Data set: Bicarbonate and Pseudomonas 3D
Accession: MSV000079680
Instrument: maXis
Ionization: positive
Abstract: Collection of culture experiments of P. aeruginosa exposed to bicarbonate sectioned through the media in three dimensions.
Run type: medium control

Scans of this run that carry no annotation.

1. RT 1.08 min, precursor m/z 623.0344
large (over 25%) at m/z 158.9989 / 246.9256 / 319.1625 / 320.8979 / 331.9806 / 365.9391 / 393.9613 / 400.8701 / 411.9660 / 414.9408 / 427.3413 / 432.8777 / 450.5272 / 452.8380 / 477.9955 / 495.6606 / 506.7903 / 527.2367 / 542.6932 / 558.0231 / 586.7136 / 606.6252.

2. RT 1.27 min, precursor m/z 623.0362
large (over 25%) at m/z 46.9124 / 286.9270 / 330.9309 / 331.2275 / 332.2123 / 361.7946 / 402.8464 / 411.1754 / 414.9852 / 415.9626 / 419.7364 / 448.7567 / 459.0602 / 475.9720 / 506.9199 / 516.9176 / 540.0013 / 541.0643 / 558.0271 / 580.8014 / 596.0039 / 623.0314.

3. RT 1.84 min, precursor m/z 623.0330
large (over 25%) at m/z 191.9555 / 298.0632 / 313.2135 / 315.0278 / 330.8981 / 333.9496 / 341.8603 / 341.9595 / 348.0218 / 393.9706 / 413.9641 / 426.2812 / 426.8354 / 448.7942 / 451.8228 / 473.8835 / 475.9802 / 540.0098 / 558.0099 / 559.0254 / 612.0807 / 623.0309.

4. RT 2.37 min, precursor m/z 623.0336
large (over 25%) at m/z 129.0488 / 323.2240 / 352.9384 / 358.8633 / 372.9579 / 373.9720 / 393.9715 / 395.7885 / 399.0259 / 413.9659 / 415.9656 / 425.1092 / 430.8581 / 434.9857 / 443.9698 / 455.9930 / 477.9869 / 494.9885 / 505.9230 / 527.2736 / 540.0944 / 623.0342.

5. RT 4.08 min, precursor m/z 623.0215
large (over 25%) at m/z 101.9899 / 134.9978 / 207.9483 / 227.9538 / 233.0661 / 235.9334 / 243.1569 / 285.1245 / 291.2626 / 362.9669 / 374.4591 / 379.0659 / 427.6690 / 448.4821 / 455.8663 / 466.8818 / 477.0731 / 477.9884 / 478.2373 / 540.0101 / 610.5122 / 616.4794.

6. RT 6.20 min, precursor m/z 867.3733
large (over 25%) at m/z 453.1678 / 454.1706.
medium (5 to 25%) at m/z 437.1917 / 455.1734.
small (up to 5%) at m/z 143.0886 / 207.9949 / 213.0884 / 230.0693 / 233.1580 / 237.1541 / 268.2613 / 404.9883 / 409.1793 / 438.1871 / 449.3396 / 453.8798 / 533.9957 / 538.2023 / 685.3992 / 712.0692 / 817.8934 / 851.8702.

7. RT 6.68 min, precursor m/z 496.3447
large (over 25%) at m/z 124.9980 / 184.0721.
medium (5 to 25%) at m/z 86.0991 / 126.0050 / 135.0813 / 149.1359 / 166.9204 / 183.9795 / 185.0716 / 186.0742 / 195.0638 / 217.9586 / 275.0064 / 289.2214 / 291.1209 / 313.1648 / 333.1588 / 338.1991 / 347.1922 / 424.2282 / 475.2570 / 494.5546.

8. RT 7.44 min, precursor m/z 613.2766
large (over 25%) at m/z 301.1408 / 333.2355 / 335.1248 / 335.2182 / 336.1312.
medium (5 to 25%) at m/z 165.0715 / 219.1048 / 220.1418 / 227.9877 / 232.2151 / 301.2159 / 302.1388 / 315.1840 / 334.2032 / 335.2432 / 337.1985 / 338.1928 / 339.1860 / 371.2097 / 427.8270 / 518.1712 / 555.2173.

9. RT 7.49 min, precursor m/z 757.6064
large (over 25%) at m/z 184.0746 / 390.2966 / 391.2975.
medium (5 to 25%) at m/z 123.0768 / 185.0703 / 220.9768 / 369.3044 / 387.1985 / 389.2429 / 391.1826 / 391.2408 / 392.2409 / 393.2330 / 395.2290 / 401.2522 / 417.2194 / 442.9689 / 467.1148 / 471.0886 / 478.2428 / 529.7636 / 661.6025.

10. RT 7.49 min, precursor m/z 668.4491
large (over 25%) at m/z 390.2975 / 391.3050.
medium (5 to 25%) at m/z 184.0762 / 214.1049 / 264.2584 / 297.8028 / 301.1373 / 301.1809 / 306.8649 / 323.1951 / 329.1688 / 362.3242 / 373.7834 / 387.2571 / 388.4041 / 389.2298 / 391.1785 / 391.1905 / 392.3011 / 393.2453 / 413.2257 / 488.3546.

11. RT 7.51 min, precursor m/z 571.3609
large (over 25%) at m/z 149.0237 / 205.0867 / 293.2097 / 301.1400.
medium (5 to 25%) at m/z 150.0228 / 215.0603 / 247.1509 / 259.0213 / 261.0567 / 279.1585 / 283.3328 / 291.1902 / 291.2256 / 293.1619 / 294.2143 / 295.1884 / 302.1475 / 315.2405 / 319.2411 / 355.1266 / 371.1676 / 454.4814.

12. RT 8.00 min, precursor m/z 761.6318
large (over 25%) at m/z 184.0730 / 392.3118 / 393.3150.
medium (5 to 25%) at m/z 124.9959 / 139.0768 / 148.9924 / 183.8658 / 186.0826 / 391.3027 / 392.4055 / 393.2532 / 394.3133 / 396.2461 / 418.7628 / 440.2153 / 455.1283 / 461.2724 / 465.1526 / 500.8507 / 521.3550 / 662.8596 / 704.3436.

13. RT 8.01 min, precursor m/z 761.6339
large (over 25%) at m/z 184.0735 / 392.3152 / 393.3218.
medium (5 to 25%) at m/z 65.0091 / 133.0902 / 138.0639 / 168.0573 / 184.1023 / 185.0760 / 227.0807 / 277.0835 / 337.2199 / 346.2371 / 382.1226 / 389.1448 / 390.3024 / 391.2375 / 393.2686 / 423.2623 / 451.1813 / 582.5704 / 661.5974.

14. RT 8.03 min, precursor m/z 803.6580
large (over 25%) at m/z 184.0734.
medium (5 to 25%) at m/z 164.9206 / 184.1175 / 185.0773 / 186.0757 / 207.0039 / 207.1154 / 321.1435 / 349.2172 / 373.1610 / 404.1681 / 406.2207 / 419.2641 / 435.1966 / 437.2995 / 447.4314 / 462.8927 / 551.5036 / 552.9750 / 619.5792 / 761.2590 / 803.6687.

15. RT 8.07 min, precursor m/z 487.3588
large (over 25%) at m/z 487.3588.
medium (5 to 25%) at m/z 102.0504 / 107.0911 / 121.0979 / 139.0866 / 146.0233 / 154.0156 / 167.0359 / 172.9918 / 173.0807 / 205.1207 / 207.1499 / 221.1602 / 228.9428 / 234.1544 / 235.9585 / 241.1963 / 249.1797 / 311.2961 / 333.1116 / 349.3069 / 485.2629.

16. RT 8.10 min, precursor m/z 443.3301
large (over 25%) at m/z 443.3324.
medium (5 to 25%) at m/z 95.0499 / 97.0996 / 101.0746 / 172.1454 / 179.1393 / 198.9975 / 201.1653 / 209.0477 / 211.1510 / 211.1856 / 225.1207 / 228.1100 / 228.1881 / 242.1569 / 260.1862 / 283.1612 / 309.1773 / 312.1905 / 312.2853 / 360.0721 / 429.3028.

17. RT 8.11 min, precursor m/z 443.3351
large (over 25%) at m/z 443.3326.
medium (5 to 25%) at m/z 99.0764 / 110.0967 / 121.0980 / 132.0993 / 135.1137 / 141.0179 / 149.0389 / 164.1049 / 211.0937 / 237.1509 / 258.1292 / 261.1078 / 265.1059 / 267.2138 / 275.1548 / 301.1397 / 306.2074 / 320.1792 / 379.3419 / 383.2661 / 411.1759.

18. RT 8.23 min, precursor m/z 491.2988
large (over 25%) at m/z 491.2949.
medium (5 to 25%) at m/z 81.0692 / 111.0434 / 119.0851 / 123.1142 / 135.0789 / 138.0499 / 142.9505 / 167.0795 / 184.0845 / 193.0036 / 203.0589 / 217.1960 / 267.1842 / 299.1248 / 309.1462 / 311.2854 / 345.2538 / 379.3105 / 444.7527 / 487.3709 / 488.3725.

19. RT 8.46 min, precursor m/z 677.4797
large (over 25%) at m/z 351.2465 / 352.2586 / 677.4828.
medium (5 to 25%) at m/z 156.0849 / 160.9121 / 251.0094 / 304.2973 / 305.2600 / 307.1856 / 320.2610 / 347.2565 / 349.2328 / 349.2713 / 350.2704 / 350.3014 / 377.2968 / 381.3268 / 408.2428 / 494.2546 / 503.2573 / 581.3435 / 614.5778.

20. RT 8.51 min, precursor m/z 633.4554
large (over 25%) at m/z 633.4550.
medium (5 to 25%) at m/z 185.0732 / 225.1333 / 259.1620 / 264.2693 / 277.2163 / 281.1620 / 286.3217 / 292.1226 / 301.1347 / 304.2593 / 305.2170 / 312.1388 / 339.2530 / 350.2177 / 351.2477 / 363.2514 / 363.2902 / 369.1406 / 419.3340 / 432.0184 / 596.3980.

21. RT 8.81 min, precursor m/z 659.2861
large (over 25%) at m/z 659.2851.
medium (5 to 25%) at m/z 143.9769 / 164.9310 / 166.0920 / 184.9785 / 247.1976 / 274.0843 / 284.3004 / 307.1856 / 307.8340 / 321.2415 / 329.2231 / 331.0507 / 331.2589 / 333.2678 / 345.1435 / 363.2825 / 372.1599 / 394.0878 / 526.1833 / 583.2435 / 639.3115.

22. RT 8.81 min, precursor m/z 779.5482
large (over 25%) at m/z 779.5468.
medium (5 to 25%) at m/z 87.0442 / 122.0580 / 125.1319 / 183.1797 / 227.1977 / 307.2274 / 321.0192 / 322.1277 / 363.2560 / 389.2354 / 401.3163 / 428.2749 / 437.2022 / 445.1097 / 467.2485 / 503.1815 / 507.3099 / 539.3000 / 640.2430 / 659.2788 / 758.5667.

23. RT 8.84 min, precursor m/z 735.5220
large (over 25%) at m/z 735.5237.
medium (5 to 25%) at m/z 101.0729 / 111.1211 / 131.0641 / 184.0711 / 185.0924 / 204.0908 / 211.2440 / 255.2630 / 299.7340 / 327.1022 / 329.0428 / 363.2484 / 411.2767 / 421.2817 / 433.3455 / 442.1371 / 462.3117 / 491.3731 / 606.9880 / 638.2127 / 714.5247.

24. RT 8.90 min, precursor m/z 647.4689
large (over 25%) at m/z 647.4692.
medium (5 to 25%) at m/z 91.0563 / 96.0509 / 142.0585 / 167.1080 / 175.0951 / 184.0740 / 192.0910 / 227.2079 / 233.1397 / 264.2657 / 280.2029 / 282.2834 / 290.1588 / 293.1733 / 293.1971 / 319.2197 / 335.2085 / 355.1864 / 363.2926 / 373.1960 / 645.4515.

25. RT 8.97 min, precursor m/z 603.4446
large (over 25%) at m/z 603.4444.
medium (5 to 25%) at m/z 86.0309 / 90.0613 / 106.0406 / 144.1750 / 148.0844 / 161.0833 / 223.0564 / 264.2685 / 298.1842 / 317.1456 / 330.2159 / 333.2752 / 352.2592 / 420.7803 / 492.4933 / 523.4423 / 537.5201 / 541.3149 / 600.3901 / 600.8773 / 601.4692.

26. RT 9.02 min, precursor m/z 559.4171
large (over 25%) at m/z 559.4182.
medium (5 to 25%) at m/z 120.9668 / 121.0958 / 137.0826 / 157.0624 / 191.1136 / 241.1564 / 249.1517 / 252.0214 / 261.1112 / 280.8288 / 291.2060 / 305.2586 / 330.2050 / 337.1182 / 443.1409 / 468.3191 / 499.3010 / 517.3253 / 518.3203 / 557.3846 / 557.4205.

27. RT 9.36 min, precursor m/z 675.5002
large (over 25%) at m/z 435.3133 / 675.5014.
medium (5 to 25%) at m/z 124.0801 / 144.0914 / 146.1075 / 153.0945 / 157.1023 / 184.8893 / 191.1526 / 203.1046 / 215.1273 / 259.0883 / 309.1832 / 329.1835 / 339.1102 / 349.2749 / 376.3129 / 405.2939 / 516.3309 / 535.2042 / 673.0283 / 673.6203.

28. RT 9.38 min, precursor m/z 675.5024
large (over 25%) at m/z 675.4985.
medium (5 to 25%) at m/z 147.9127 / 153.0527 / 166.0971 / 168.1065 / 183.1313 / 210.9119 / 239.2402 / 264.2734 / 270.2542 / 285.2363 / 307.2206 / 315.1980 / 335.1175 / 345.1584 / 363.2788 / 389.0434 / 392.2799 / 395.2193 / 396.2158 / 672.6306 / 673.4941.

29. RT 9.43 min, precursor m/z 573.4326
large (over 25%) at m/z 573.4368.
medium (5 to 25%) at m/z 133.0812 / 151.1136 / 164.0132 / 167.1311 / 177.1076 / 195.0056 / 205.0867 / 227.2018 / 230.0993 / 257.1019 / 264.2780 / 275.1647 / 293.2112 / 304.1517 / 309.1851 / 320.9871 / 397.2529 / 411.3774 / 452.3954 / 531.3358 / 532.3441.

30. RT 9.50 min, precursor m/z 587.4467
large (over 25%) at m/z 587.4481.
medium (5 to 25%) at m/z 95.0851 / 112.0556 / 164.9336 / 165.1124 / 177.1368 / 181.1167 / 184.0718 / 202.0380 / 206.0444 / 207.1215 / 210.0987 / 226.1724 / 250.1442 / 250.1819 / 252.1635 / 255.0345 / 274.1404 / 291.1077 / 301.2020 / 445.1644 / 584.1845.
